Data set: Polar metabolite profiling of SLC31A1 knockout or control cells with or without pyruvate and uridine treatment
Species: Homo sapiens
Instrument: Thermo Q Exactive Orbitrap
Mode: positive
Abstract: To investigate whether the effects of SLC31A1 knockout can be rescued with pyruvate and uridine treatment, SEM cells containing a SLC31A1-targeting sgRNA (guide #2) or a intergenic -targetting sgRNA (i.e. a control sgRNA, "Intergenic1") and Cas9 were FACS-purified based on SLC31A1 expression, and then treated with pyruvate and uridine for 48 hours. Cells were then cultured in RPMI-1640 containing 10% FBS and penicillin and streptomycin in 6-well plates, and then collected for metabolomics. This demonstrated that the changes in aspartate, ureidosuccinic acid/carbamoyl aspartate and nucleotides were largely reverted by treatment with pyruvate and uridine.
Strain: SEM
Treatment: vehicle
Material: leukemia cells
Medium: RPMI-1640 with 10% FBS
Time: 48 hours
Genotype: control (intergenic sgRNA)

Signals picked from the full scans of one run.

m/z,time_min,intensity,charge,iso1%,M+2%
706.221,11.35,1.1e5,-,-,-
484.276,11.35,9.5e4,-,-,-
705.934,11.35,7.4e4,-,-,-
529.081,11.35,6.7e4,-,-,-
460.129,11.35,6.5e4,-,-,-
417.064,11.35,6.0e4,-,-,-
420.084,11.35,5.8e4,-,-,-
171.029,11.35,5.7e4,-,-,-
706.507,11.35,5.4e4,-,-,-
988.109,11.35,5.0e4,-,-,-
303.032,11.35,4.9e4,-,-,-
480.133,11.35,4.9e4,-,-,-
422.091,11.35,4.7e4,-,-,-
384.112,11.35,4.2e4,-,-,-
467.114,11.35,3.9e4,-,-,-
988.309,11.35,3.9e4,-,-,-
493.059,11.35,3.7e4,-,-,-
369.053,11.35,3.4e4,-,-,-
229.034,11.35,3.2e4,-,-,-
256.175,11.35,2.6e4,-,-,-
507.097,11.38,1.7e5,1,18,-
328.087,11.38,1.3e5,-,-,-
247.045,11.38,1.2e5,-,-,-
348.074,11.38,8.7e4,-,-,-
349.075,11.38,8.7e4,-,-,-
438.095,11.38,7.0e4,-,-,-
377.070,11.38,6.0e4,-,-,-
225.072,11.38,5.5e4,-,-,-
446.093,11.38,5.0e4,-,-,-
430.119,11.38,4.4e4,-,-,-
500.161,11.38,4.1e4,-,-,-
231.061,11.38,3.9e4,-,-,-
988.511,11.38,3.6e4,-,-,-
320.108,11.38,3.5e4,-,-,-
116.107,11.38,3.3e4,-,-,-
506.112,11.38,3.0e4,-,-,-
222.113,11.38,3.0e4,-,-,-
379.047,11.38,2.7e4,-,-,-
349.016,11.38,2.5e4,-,-,-
386.079,11.38,2.5e4,-,-,-
443.051,11.41,3.6e5,1,23,-
358.097,11.41,1.7e5,-,-,-
247.056,11.41,1.5e5,-,-,-
618.069,11.41,1.2e5,-,-,-
238.038,11.41,6.6e4,-,-,-
354.101,11.41,5.5e4,-,-,-
207.061,11.41,4.6e4,-,-,-
196.026,11.41,4.2e4,-,-,-
705.791,11.41,4.0e4,-,-,-
185.111,11.41,3.8e4,-,-,-
382.133,11.41,3.0e4,-,-,-
114.055,11.41,2.9e4,-,-,-
636.028,11.41,2.7e4,-,-,-
236.052,11.43,3.0e5,1,15,16
465.032,11.43,1.6e5,1,29,-
165.051,11.43,1.5e5,-,-,-
213.036,11.43,1.2e5,-,-,-
315.067,11.43,1.1e5,-,-,-
323.045,11.43,1.1e5,-,-,-
165.068,11.43,1.0e5,-,-,-
200.041,11.43,8.3e4,-,-,-
460.078,11.43,8.2e4,-,-,-
82.014,11.43,8.0e4,-,-,-
274.041,11.43,7.6e4,-,-,-
197.023,11.43,6.9e4,-,-,-
194.030,11.43,5.3e4,-,-,-
156.991,11.43,4.8e4,-,-,-
190.119,11.43,4.0e4,-,-,-
375.000,11.43,3.6e4,-,-,-
270.002,11.43,3.5e4,-,-,-
372.016,11.43,3.4e4,-,-,-
199.108,11.43,3.2e4,-,-,-
241.067,11.43,3.1e4,-,-,-
184.046,11.43,3.0e4,-,-,-
257.006,11.43,2.8e4,-,-,-
554.132,11.43,2.8e4,-,-,-
289.066,11.43,2.8e4,-,-,-
174.998,11.46,1.4e5,-,-,-
211.019,11.46,1.1e5,-,-,-
254.062,11.46,9.5e4,-,-,-
255.009,11.46,8.8e4,-,-,-
193.009,11.46,5.9e4,-,-,-
486.125,11.46,5.5e4,-,-,-
286.055,11.46,5.3e4,-,-,-
823.759,11.46,4.2e4,-,-,-
330.990,11.46,3.7e4,-,-,-
252.029,11.46,3.2e4,-,-,-
235.056,11.46,2.8e4,-,-,-
228.975,11.46,2.7e4,-,-,-
172.060,11.46,2.6e4,-,-,-
253.067,11.46,2.5e4,-,-,-
445.096,11.48,7.8e4,-,-,-
141.051,11.48,4.8e4,-,-,-
344.990,11.48,3.1e4,-,-,-
187.181,11.48,2.4e4,-,-,-
180.087,11.51,1.8e5,-,-,-
540.101,11.51,2.6e4,-,-,-
168.123,11.51,2.5e4,-,-,-
428.082,11.53,3.4e5,-,-,-
203.150,11.53,2.7e5,-,-,-
376.086,11.53,1.6e5,-,-,-
410.072,11.53,1.4e5,-,-,-
359.059,11.53,1.3e5,-,-,-
427.086,11.53,9.7e4,-,-,-
388.047,11.53,6.7e4,-,-,-
618.320,11.53,5.9e4,-,-,-
433.038,11.53,5.7e4,-,-,-
409.076,11.53,4.1e4,-,-,-
319.076,11.56,1.1e5,-,-,-
618.194,11.56,1.1e5,-,-,-
495.095,11.56,9.4e4,-,-,-
590.088,11.56,7.9e4,-,-,-
706.364,11.56,7.1e4,-,-,-
117.114,11.56,5.5e4,-,-,-
207.109,11.56,5.1e4,-,-,-
404.117,11.56,4.9e4,-,-,-
616.158,11.56,4.2e4,-,-,-
823.591,11.56,4.2e4,3,88,-
259.092,11.56,4.0e4,-,-,-
721.502,11.56,3.0e4,-,-,-
344.058,11.56,2.9e4,-,-,-
146.165,11.56,2.7e4,-,-,-
613.154,11.58,2.6e5,1,27,12
475.083,11.58,3.9e4,-,-,-
572.143,11.58,3.3e4,-,-,-
454.096,11.61,1.3e5,-,-,-
429.086,11.61,4.8e4,-,-,-
220.093,11.61,3.6e4,-,-,-
592.171,11.61,2.9e4,-,-,-
343.065,11.64,5.7e4,-,-,-
641.144,11.64,3.4e4,-,-,-
333.021,11.64,2.9e4,-,-,-
263.087,11.66,3.0e5,1,10,-
411.112,11.66,2.5e5,-,-,-
183.029,11.66,1.1e5,-,-,-
208.093,11.66,1.0e5,-,-,-
142.939,11.66,6.2e4,-,-,-
630.147,11.66,4.9e4,-,-,-
830.421,11.66,4.5e4,-,-,-
97.028,11.66,4.4e4,-,-,-
514.121,11.66,3.5e4,-,-,-
988.309,11.66,3.2e4,-,-,-
152.071,11.66,3.0e4,-,-,-
491.104,11.66,2.4e4,-,-,-
312.092,11.69,2.6e5,-,-,-
249.072,11.69,1.6e5,-,-,-
245.077,11.69,1.0e5,-,-,-
215.081,11.69,4.8e4,-,-,-
491.064,11.69,4.0e4,-,-,-
332.974,11.69,4.0e4,-,-,-
208.060,11.69,2.5e4,-,-,-
486.108,11.71,1.4e5,1,18,-
340.123,11.71,1.3e5,-,-,-
389.032,11.71,1.2e5,-,-,-
277.055,11.71,9.1e4,-,-,-
425.092,11.71,3.4e4,-,-,-
384.076,11.74,3.0e5,1,15,10
532.132,11.74,7.4e4,-,-,-
302.050,11.74,4.8e4,-,-,-
523.972,11.74,4.4e4,-,-,-
410.101,11.74,3.6e4,-,-,-
320.108,11.74,3.0e4,-,-,-
95.060,11.74,2.7e4,-,-,-
484.975,11.76,2.4e5,1,11,-
502.002,11.76,2.1e5,-,-,-
507.026,11.76,8.9e4,-,-,-
506.942,11.76,8.4e4,-,-,-
365.100,11.76,7.3e4,-,-,-
280.066,11.76,3.8e4,-,-,-
370.077,11.76,3.6e4,-,-,-
481.987,11.76,3.2e4,-,-,-
152.056,11.79,2.8e5,-,-,-
547.973,11.79,1.2e5,1,26,-
993.101,11.79,4.8e4,-,-,-
887.050,11.79,3.9e4,-,-,-
506.959,11.79,3.6e4,-,-,-
503.998,11.79,2.8e4,-,-,-
546.131,11.79,2.6e4,-,-,-
466.012,11.81,3.3e5,1,11,-
356.081,11.81,2.2e5,-,-,-
621.439,11.81,7.1e4,-,-,-
421.097,11.81,3.4e4,-,-,-
487.995,11.81,3.4e4,-,-,-
152.053,11.81,3.2e4,-,-,-
406.057,11.81,3.1e4,-,-,-
228.232,11.81,3.0e4,-,-,-
310.008,11.84,6.6e4,-,-,-
710.645,11.84,5.4e4,-,-,-
522.009,11.84,5.3e4,-,-,-
482.114,11.84,3.8e4,-,-,-
292.982,11.84,3.7e4,-,-,-
176.995,11.84,3.1e4,-,-,-
709.929,11.86,3.4e5,-,-,-
710.216,11.86,2.3e5,-,-,-
409.096,11.86,2.3e5,-,-,-
315.067,11.86,1.2e5,-,-,-
256.030,11.86,1.0e5,-,-,-
215.016,11.86,6.6e4,-,-,-
264.071,11.86,4.8e4,-,-,-
507.054,11.86,4.5e4,-,-,-
